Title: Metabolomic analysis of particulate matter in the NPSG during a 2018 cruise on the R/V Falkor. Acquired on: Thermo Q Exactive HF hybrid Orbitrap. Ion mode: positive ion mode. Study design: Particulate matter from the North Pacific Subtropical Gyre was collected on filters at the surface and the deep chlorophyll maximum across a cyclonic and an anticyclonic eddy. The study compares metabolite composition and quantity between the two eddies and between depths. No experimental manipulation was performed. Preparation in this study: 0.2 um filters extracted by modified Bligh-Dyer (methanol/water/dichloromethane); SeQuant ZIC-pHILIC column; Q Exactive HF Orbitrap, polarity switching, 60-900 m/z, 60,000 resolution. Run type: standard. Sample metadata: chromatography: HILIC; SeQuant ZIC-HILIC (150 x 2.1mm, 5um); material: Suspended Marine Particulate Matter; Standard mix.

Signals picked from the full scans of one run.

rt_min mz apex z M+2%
13.59 238.988 8.4e4 - -
13.59 123.112 5.9e4 - -
13.59 153.077 4.5e4 - -
13.59 227.303 4.1e4 - -
13.59 290.269 3.9e4 - -
13.60 143.055 1.1e5 - -
13.60 183.036 8.2e4 - -
13.60 496.918 5.4e4 - -
13.60 647.884 5.4e4 - -
13.60 166.086 5.2e4 - -
13.60 223.133 4.4e4 - -
13.60 136.112 4.2e4 - -
13.60 177.127 4.1e4 - -
13.60 255.123 4.0e4 - -
13.62 174.113 4.5e4 - -
13.63 192.138 4.2e4 - -
13.63 152.047 4.2e4 - -
13.63 332.207 4.0e4 - -
13.63 267.159 3.9e4 - -
13.65 232.984 1.0e5 - -
13.65 369.050 6.6e4 - -
13.65 228.123 4.8e4 - -
13.66 225.038 4.4e4 - -
13.69 276.181 4.6e4 - -
13.69 163.098 4.6e4 - -
13.69 151.075 4.5e4 - -
13.69 177.055 4.2e4 - -
13.71 134.999 7.9e4 - -
13.71 285.974 4.7e4 - -
13.72 263.150 7.8e4 - -
13.72 137.984 4.5e4 - -
13.72 111.067 4.2e4 - -
13.72 237.149 3.9e4 - -
13.72 153.102 3.9e4 - -
13.74 167.061 6.0e4 - -
13.74 261.037 4.5e4 - -
13.74 330.965 4.2e4 - -
13.74 250.129 4.0e4 - -
13.75 376.233 5.0e4 - -
13.77 127.039 6.2e4 - -
13.77 167.154 4.2e4 - -
13.78 137.063 2.6e5 - -
13.78 324.033 8.6e4 - -
13.78 203.150 6.1e4 - -
13.78 195.974 5.0e4 - -
13.80 278.064 4.5e4 - -
13.88 225.038 5.4e4 - -
13.88 149.082 4.4e4 - -
13.88 480.940 4.2e4 - -
13.89 83.018 9.9e4 - -
13.90 97.077 2.3e5 - -
13.90 98.072 1.7e5 - -
13.90 109.076 1.1e5 - -
13.90 140.082 1.1e5 - -
13.90 112.087 8.0e4 - -
13.90 138.066 6.0e4 - -
13.90 139.087 4.5e4 - -
13.90 117.103 4.4e4 - -
13.92 312.017 3.9e4 - -
13.95 450.948 8.0e4 - -
13.95 475.961 6.0e4 - -
13.95 218.139 4.4e4 - -
13.95 186.112 4.0e4 - -
13.95 152.128 3.9e4 - -
13.96 282.970 7.1e4 - -
13.96 342.995 4.5e4 - -
13.98 276.196 2.2e5 1 -
13.98 305.978 9.7e4 - -
13.98 341.994 7.8e4 - -
13.98 223.023 7.2e4 - -
13.98 163.075 4.8e4 - -
13.98 287.968 4.7e4 - -
13.98 149.060 3.9e4 - -
13.99 322.946 1.5e5 - -
13.99 262.985 1.0e5 - -
13.99 281.920 9.9e4 - -
13.99 388.928 6.3e4 - -
13.99 325.030 5.9e4 - -
13.99 98.061 5.7e4 - -
13.99 169.122 5.7e4 - -
13.99 213.149 5.6e4 - -
13.99 266.007 5.4e4 - -
13.99 283.154 4.7e4 - -
13.99 351.966 4.6e4 - -
13.99 201.963 4.0e4 - -
14.01 95.050 6.3e4 - -
14.01 135.081 4.7e4 - -
14.01 168.029 4.3e4 - -
14.01 255.123 4.1e4 - -
14.03 72.081 1.3e5 - -
14.03 450.896 1.2e5 - -
14.03 407.936 1.2e5 - -
14.03 424.895 1.2e5 - -
14.03 280.958 1.2e5 - -
14.03 702.854 1.1e5 - -
14.03 705.800 8.7e4 - -
14.03 181.979 7.1e4 - -
14.03 99.532 6.8e4 - -
14.03 499.824 5.7e4 - -
14.03 584.813 5.1e4 - -
14.03 253.965 5.0e4 - -
14.03 257.139 4.8e4 - -
14.03 355.887 4.4e4 - -
14.03 405.988 4.3e4 - -
14.04 135.024 2.6e5 - -
14.04 461.928 2.2e5 - -
14.04 609.863 2.0e5 1 48
14.04 469.919 1.8e5 - -
14.04 220.024 1.7e5 - -
14.04 394.955 1.1e5 - -
14.04 699.907 8.9e4 - -
14.04 365.011 7.3e4 - -
14.04 354.925 7.0e4 - -
14.04 817.849 6.9e4 - -
14.04 551.873 6.5e4 - -
14.04 449.900 6.1e4 - -
14.04 707.797 5.8e4 - -
14.04 406.984 5.7e4 - -
14.04 512.843 5.6e4 - -
14.04 232.991 5.3e4 - -
14.04 656.832 5.1e4 - -
14.04 227.304 4.9e4 - -
14.04 73.077 4.4e4 - -
14.05 436.879 1.3e5 - -
14.05 596.897 1.2e5 - -
14.05 295.987 1.0e5 - -
14.05 341.945 8.5e4 - -
14.05 822.992 8.0e4 - -
14.05 711.891 7.8e4 - -
14.05 374.932 6.8e4 - -
14.05 270.975 6.2e4 - -
14.05 135.032 5.5e4 - -
14.07 470.882 1.8e5 - -
14.07 585.860 1.6e5 1 59
14.07 700.857 1.6e5 - -
14.07 395.951 1.0e5 - -
14.07 254.962 9.2e4 - -
14.07 584.913 8.5e4 - -
14.07 595.000 8.0e4 - -
14.07 163.968 7.3e4 - -
14.07 134.027 4.5e4 - -
14.08 296.972 1.9e5 - -
14.08 364.962 1.9e5 - -
14.08 250.018 1.8e5 - -
14.08 707.998 1.8e5 - -
14.08 568.836 1.7e5 1 49
14.08 510.846 1.6e5 - -
14.08 497.866 1.5e5 - -
14.08 404.987 1.5e5 - -
14.08 683.830 1.3e5 1 57
14.08 369.943 1.1e5 - -
14.08 557.865 9.5e4 - -
14.08 368.905 9.1e4 - -
14.08 815.852 8.4e4 - -
14.08 581.865 7.7e4 - -
14.08 626.889 7.2e4 - -
14.08 294.992 7.2e4 - -
14.08 625.840 7.1e4 - -
14.08 379.875 6.5e4 - -
14.08 537.893 6.3e4 - -
14.08 483.899 6.1e4 - -
14.08 598.893 5.8e4 - -
14.08 559.862 5.5e4 - -
14.08 706.800 5.1e4 - -
14.08 583.862 5.1e4 - -
14.08 84.045 4.3e4 - -
14.10 236.985 2.4e5 - -
14.10 246.028 2.3e5 - -
14.10 370.939 2.1e5 - -
14.10 396.914 1.9e5 - -
14.10 262.034 1.6e5 - -
14.10 379.938 1.3e5 - -
14.10 498.862 1.3e5 - -
14.10 381.971 1.3e5 - -
14.10 241.004 1.2e5 - -
14.10 252.977 1.1e5 - -
14.10 535.896 1.1e5 - -
14.10 228.196 1.0e5 - -
14.10 463.925 9.7e4 - -
14.10 342.941 9.6e4 - -
14.10 283.283 9.6e4 - -
14.10 324.931 9.1e4 - -
14.10 400.912 8.7e4 - -
14.10 655.832 8.6e4 - -
14.10 264.014 8.5e4 - -
14.10 261.997 8.2e4 - -
14.10 657.830 7.2e4 - -
14.10 235.938 7.1e4 - -
14.10 709.994 6.9e4 - -
14.10 504.871 6.8e4 - -
14.10 396.901 6.6e4 - -
14.10 152.082 6.5e4 - -
14.10 215.164 6.4e4 - -
14.10 123.092 5.6e4 - -
14.10 198.040 5.5e4 - -
14.10 299.931 5.2e4 - -
14.10 398.911 5.0e4 - -
14.11 137.983 2.3e5 - -
14.11 103.051 1.8e5 - -
14.11 111.039 1.7e5 - -
14.11 295.977 1.4e5 - -
14.11 477.906 1.1e5 - -
14.11 206.991 1.0e5 - -
14.11 178.997 9.9e4 - -
14.11 462.929 8.1e4 - -
14.11 239.128 6.0e4 - -
14.11 255.159 4.9e4 - -
14.11 149.060 4.3e4 - -
14.13 340.945 2.6e5 - -
14.13 253.144 5.9e4 - -
14.14 365.957 2.0e5 - -
14.14 287.968 5.3e4 - -
14.14 241.155 4.5e4 - -
14.16 195.959 1.1e5 - -
14.16 205.994 8.2e4 - -
14.16 338.912 7.1e4 - -
14.16 166.098 5.6e4 - -
14.16 197.154 5.1e4 - -
14.16 348.202 5.0e4 - -
14.16 521.897 4.7e4 - -
14.16 301.165 4.0e4 - -
14.17 205.001 1.6e5 - -
14.17 197.992 1.3e5 - -
14.17 177.948 1.3e5 - -
14.17 91.543 1.1e5 - -
14.17 261.989 1.0e5 - -
14.17 323.935 6.0e4 - -
14.17 256.264 5.7e4 - -
14.17 152.047 4.2e4 - -
14.17 119.069 3.9e4 - -
14.19 93.070 6.8e4 - -
14.20 244.975 2.5e5 - -
14.20 258.955 2.4e5 - -
14.20 447.930 5.3e4 - -
14.20 225.980 5.3e4 - -
14.20 300.982 4.3e4 - -
14.22 322.934 2.0e5 - -
14.22 468.904 1.3e5 - -
14.22 199.097 8.0e4 - -
14.22 209.117 5.9e4 - -
14.22 149.082 4.4e4 - -
14.22 301.978 3.8e4 - -
14.23 310.310 7.5e4 - -
14.23 154.086 7.0e4 - -
14.23 237.911 6.1e4 - -
14.23 260.149 6.1e4 - -
14.23 336.326 5.9e4 - -
14.23 302.014 5.7e4 - -
14.23 362.217 5.3e4 - -
14.23 271.154 4.7e4 - -
14.23 112.051 4.7e4 - -
14.23 151.075 4.6e4 - -
14.25 350.964 2.4e5 - -
14.25 296.046 2.1e5 - -
14.25 213.099 1.2e5 - -
14.25 251.985 1.0e5 - -
14.25 149.096 4.9e4 - -
14.25 264.144 4.6e4 - -
14.25 283.154 4.5e4 - -
14.25 151.123 4.2e4 - -
14.25 108.056 3.8e4 - -
14.26 226.180 7.4e4 - -
14.26 169.122 4.6e4 - -
14.28 286.967 1.9e5 - -
14.28 201.951 5.7e4 - -
14.28 284.295 5.7e4 - -
14.28 161.096 5.1e4 - -
14.28 180.982 5.0e4 - -
14.29 306.975 8.8e4 - -
14.29 248.076 8.0e4 - -
14.29 470.902 7.6e4 - -
14.29 129.091 5.6e4 - -
14.29 74.531 4.8e4 - -
14.29 170.089 3.9e4 - -
14.31 169.050 5.5e4 - -
14.31 81.070 5.4e4 - -
14.31 187.097 5.2e4 - -
14.31 306.191 5.2e4 - -
14.31 469.905 4.8e4 - -
14.32 288.964 7.7e4 - -
14.32 287.002 6.5e4 - -
14.32 185.117 6.1e4 - -
14.32 403.940 5.9e4 - -
14.32 149.060 4.8e4 - -
14.32 177.055 4.8e4 - -
14.32 357.971 4.6e4 - -
14.32 260.952 4.4e4 - -
14.32 344.916 4.3e4 - -
14.32 269.138 4.2e4 - -
14.32 75.100 4.2e4 - -
14.34 304.978 2.6e5 - -
14.34 101.071 2.6e5 - -
14.34 327.993 1.9e5 1 38
14.34 126.103 1.2e5 - -
14.34 280.263 1.2e5 - -
14.34 130.098 1.1e5 - -
14.34 127.076 1.0e5 - -
14.34 232.154 9.2e4 - -
14.34 128.082 8.2e4 - -
14.34 226.976 8.0e4 - -
14.34 195.102 6.5e4 - -
14.34 109.076 6.5e4 - -
14.34 218.139 5.6e4 - -
14.34 313.143 5.3e4 - -
14.34 197.154 5.3e4 - -
14.34 230.139 5.2e4 - -
14.34 152.107 4.5e4 - -
14.34 85.065 4.1e4 - -
14.36 299.981 2.3e5 - -
14.36 349.968 2.1e5 - -
14.37 450.948 6.2e4 - -
14.40 473.964 1.2e5 - -
14.40 341.994 1.1e5 - -
14.42 475.962 6.5e4 - -
14.42 429.974 5.0e4 - -
14.42 228.232 4.0e4 - -
14.43 343.991 6.1e4 - -
14.43 91.030 5.4e4 - -
14.43 342.995 4.7e4 - -
14.45 282.970 7.5e4 - -
14.45 256.030 3.9e4 - -
14.45 385.984 3.9e4 - -
14.52 288.180 5.1e4 - -
14.55 167.061 4.6e4 - -
14.57 74.033 4.1e4 - -
14.58 274.274 4.9e4 - -
14.61 128.071 4.1e4 - -
14.63 143.003 4.7e4 - -
14.67 310.988 5.1e4 - -
14.69 83.039 4.8e4 - -
14.70 235.056 6.7e4 - -
14.70 480.940 4.1e4 - -
14.70 84.045 4.0e4 - -
14.70 272.010 3.9e4 - -
14.73 228.019 6.2e4 - -
14.73 137.984 4.0e4 - -
14.75 236.052 4.8e4 - -
14.76 183.032 8.9e4 - -
14.76 284.295 4.0e4 - -
14.78 119.069 5.1e4 - -
14.78 496.918 4.8e4 - -
14.78 271.154 4.6e4 - -
14.78 647.883 4.2e4 - -
14.79 185.026 1.6e5 - -
14.81 256.263 4.5e4 - -
14.81 649.883 3.9e4 - -
14.82 143.067 6.6e4 - -
14.85 414.981 1.4e5 - -
14.85 256.030 4.8e4 - -
14.85 425.044 4.4e4 - -
14.85 149.096 4.0e4 - -
14.87 279.046 5.1e4 - -
14.87 455.962 4.5e4 - -
14.87 543.941 4.3e4 - -
14.88 189.160 1.8e5 - -
14.88 253.016 1.2e5 - -
14.88 85.077 5.8e4 - -
14.90 229.016 4.5e4 - -
14.90 280.002 3.9e4 - -
14.91 177.055 4.1e4 - -
14.91 197.023 4.0e4 - -
14.93 220.647 6.2e4 - -
14.93 253.144 4.9e4 - -
14.94 284.004 1.5e5 - -
14.94 221.008 9.3e4 - -
14.94 128.082 4.4e4 - -
14.96 115.059 5.5e4 - -
14.97 297.057 6.4e4 - -
14.97 177.026 4.8e4 - -
14.97 166.086 4.4e4 - -
14.97 131.082 4.3e4 - -
14.99 380.228 6.2e4 - -
14.99 112.087 4.9e4 - -
14.99 227.303 4.4e4 - -
15.00 398.968 8.6e4 - -
15.00 183.032 8.1e4 - -
15.00 161.096 4.5e4 - -
15.02 352.980 1.4e5 - -
15.02 225.038 4.4e4 - -
15.04 183.994 4.7e4 - -
15.04 169.134 4.1e4 - -
15.05 106.038 6.4e4 - -
15.05 264.144 5.3e4 - -
15.07 397.972 1.0e5 - -
15.08 502.915 6.3e4 - -
15.08 161.013 4.1e4 - -
15.10 353.981 7.4e4 - -
15.10 503.912 6.7e4 1 -
15.10 151.075 4.6e4 - -
15.10 285.170 4.3e4 - -
15.11 184.029 2.4e5 - -
15.14 278.212 4.1e4 - -
15.16 197.995 7.7e4 - -
15.16 197.154 5.0e4 - -
15.16 111.067 4.8e4 - -
15.16 145.934 4.6e4 - -
15.16 178.023 3.9e4 - -
15.17 224.037 1.7e5 - -
15.17 186.112 4.5e4 - -
15.17 163.098 4.3e4 - -
